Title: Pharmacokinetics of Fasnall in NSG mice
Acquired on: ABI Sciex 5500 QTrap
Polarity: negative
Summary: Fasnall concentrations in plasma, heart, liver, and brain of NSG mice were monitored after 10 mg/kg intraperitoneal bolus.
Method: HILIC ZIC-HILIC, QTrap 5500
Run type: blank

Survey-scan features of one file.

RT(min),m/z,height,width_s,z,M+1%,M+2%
0.33,227.202,1.5e3,24,-,-,-
0.98,227.202,1.4e3,11,-,-,-
1.33,255.230,1.6e4,18,-,-,-
1.36,253.217,5.4e3,13,-,-,-
1.41,227.202,2.7e3,23,-,-,-
1.46,143.108,6.1e4,13,-,-,-
1.63,269.249,4.4e3,7,-,-,-
2.78,44.998,1.8e6,123,-,-,-
2.78,73.030,7.4e4,15,-,-,-
2.84,87.009,1.0e5,10,-,-,-
2.84,88.052,1.7e4,33,-,-,-
2.84,71.014,1.6e3,8,-,-,-
2.97,59.014,6.0e5,75,-,-,-
3.01,62.033,3.8e6,75,-,-,-
3.24,59.015,7.1e4,75,-,-,-
5.04,120.012,8.3e3,7,-,-,-
5.62,120.012,3.4e4,7,-,-,-
5.96,79.957,1.9e3,14,-,-,-
6.08,120.012,1.7e4,9,-,-,-
6.29,78.960,2.4e2,16,-,-,-
6.38,88.040,2.1e3,9,-,-,-
6.41,128.035,8.0e2,16,-,-,-
6.44,102.056,3.7e3,36,-,-,-
6.53,73.033,7.3e3,173,-,-,-
6.64,120.012,1.2e4,20,-,-,-
6.89,99.009,3.0e3,85,-,-,-
6.89,88.040,1.8e3,13,-,-,-
7.10,71.014,3.9e3,11,-,-,-
7.33,120.012,8.0e3,14,-,-,-
7.33,79.957,1.4e3,8,-,-,-
7.33,74.007,3.4e2,15,-,-,-
7.49,120.012,3.0e3,7,-,-,-
7.55,71.014,4.6e3,28,-,-,-
7.61,87.009,1.6e3,66,-,-,-
7.64,71.014,5.9e3,8,-,-,-
7.71,120.012,1.2e4,11,-,-,-
8.04,71.014,5.2e3,22,-,-,-
8.46,71.014,2.8e3,19,-,-,-
9.41,111.009,1.1e4,69,-,-,-
9.58,173.009,4.4e3,59,-,-,-
